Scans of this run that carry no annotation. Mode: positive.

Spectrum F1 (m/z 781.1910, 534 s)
781.1906 = 100, 446.7078 = 6, 357.0606 = 5, 356.0609 = 6, 355.0718 = 8, 346.7738 = 5, 344.7611 = 7, 342.7584 = 15, 311.8009 = 5, 308.7957 = 7, 284.8036 = 18, 226.9338 = 11, 216.9052 = 28, 212.9456 = 5, 200.9320 = 6, 184.8697 = 13, 158.9430 = 6

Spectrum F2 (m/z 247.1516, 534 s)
148.0624 = 25, 125.0649 = 7, 124.0625 = 100, 107.0325 = 11

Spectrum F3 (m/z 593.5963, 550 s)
593.6016 = 4, 328.3300 = 8, 327.3254 = 29, 312.3091 = 4, 311.3026 = 19, 310.2989 = 100, 309.3150 = 19, 284.7998 = 4, 190.8826 = 4, 184.8697 = 7, 90.9467 = 8

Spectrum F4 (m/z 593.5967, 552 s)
593.5967 = 10, 328.3287 = 7, 327.3273 = 23, 311.3024 = 24, 310.2997 = 100, 309.3146 = 20, 284.7984 = 3, 282.2634 = 4, 184.8707 = 3, 90.9478 = 4

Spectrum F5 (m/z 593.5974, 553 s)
593.5967 = 6, 328.3285 = 8, 327.3290 = 27, 311.3034 = 22, 310.2988 = 100, 309.3148 = 23, 184.8678 = 4

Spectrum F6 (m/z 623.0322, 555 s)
623.0311 = 100, 558.0157 = 25, 541.0052 = 8, 540.0037 = 73, 477.9846 = 27, 475.9895 = 20, 457.9781 = 6, 455.9813 = 13, 415.9652 = 12, 413.9691 = 9, 393.9631 = 16, 391.9671 = 4, 352.9358 = 4, 351.9505 = 6, 331.9432 = 11, 290.9145 = 4, 287.9340 = 4, 274.9180 = 3

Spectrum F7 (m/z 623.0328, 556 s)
623.0310 = 100, 558.0138 = 26, 541.0053 = 10, 540.0031 = 79, 477.9855 = 30, 475.9881 = 16, 457.9805 = 6, 455.9807 = 13, 415.9660 = 8, 413.9710 = 12, 411.9770 = 4, 393.9628 = 20, 351.9513 = 7, 331.9443 = 9, 290.9149 = 4, 289.9308 = 5, 269.9230 = 4

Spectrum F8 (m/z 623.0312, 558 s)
623.0320 = 100, 559.0195 = 5, 558.0137 = 20, 541.0076 = 7, 540.0042 = 81, 477.9859 = 36, 475.9895 = 18, 457.9801 = 7, 455.9803 = 14, 415.9677 = 11, 413.9685 = 11, 393.9632 = 16, 373.9552 = 5, 351.9501 = 8, 331.9437 = 9, 289.9331 = 5

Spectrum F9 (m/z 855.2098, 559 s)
855.2104 = 100, 447.1136 = 2, 431.0767 = 3, 430.0900 = 4, 429.0832 = 2, 373.0911 = 5, 372.0936 = 4, 371.0912 = 5, 361.0159 = 2, 360.0211 = 4, 359.0572 = 2, 359.0205 = 4, 358.0634 = 4, 357.0591 = 8, 356.0634 = 12, 355.0601 = 18, 341.0099 = 2, 301.0482 = 3, 300.0543 = 3, 299.0520 = 9, 298.0719 = 2, 286.9961 = 2, 284.9972 = 4, 281.0401 = 3, 225.0336 = 2, 223.0460 = 4, 216.9086 = 2, 73.0149 = 2

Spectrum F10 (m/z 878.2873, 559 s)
617.1399 = 5, 616.5895 = 4, 615.1339 = 8, 545.1180 = 5, 544.1101 = 14, 543.1158 = 32, 542.1164 = 40, 541.1192 = 100, 470.0950 = 7, 469.0954 = 11, 468.0989 = 20, 467.0951 = 46, 434.0705 = 20, 433.0733 = 22, 429.0846 = 7, 372.0927 = 7, 371.0922 = 7, 361.0445 = 6, 360.0481 = 10, 359.0491 = 23, 357.0557 = 7, 356.0660 = 16, 355.0616 = 15, 336.9198 = 4, 285.9963 = 4, 226.9371 = 4, 216.9016 = 6, 140.0452 = 4

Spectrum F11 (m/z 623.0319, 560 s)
623.0306 = 100, 558.0140 = 26, 541.0057 = 8, 540.0040 = 88, 477.9825 = 31, 475.9886 = 18, 457.9778 = 6, 455.9818 = 17, 415.9665 = 13, 413.9690 = 12, 393.9615 = 17, 352.9333 = 5, 351.9521 = 8, 333.9380 = 4, 331.9402 = 6, 289.9324 = 5

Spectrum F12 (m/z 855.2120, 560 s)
855.2118 = 100, 447.1126 = 3, 445.1150 = 2, 431.0830 = 5, 430.0877 = 2, 429.0834 = 3, 373.0882 = 6, 372.0934 = 4, 361.0146 = 4, 360.0156 = 2, 359.0215 = 5, 358.0579 = 5, 357.0607 = 12, 356.0620 = 12, 355.0574 = 11, 343.0037 = 2, 341.0079 = 3, 301.0506 = 2, 299.0506 = 7, 297.0717 = 3, 284.9965 = 5, 284.8010 = 2, 281.0427 = 2, 224.0461 = 2, 223.0492 = 6, 190.8811 = 3, 158.9431 = 4, 149.0220 = 2

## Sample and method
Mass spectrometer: maXis
Sample: run type: blank; method: C18 reversed phase LC-MS/MS, maXis Q-TOF, ESI
Study: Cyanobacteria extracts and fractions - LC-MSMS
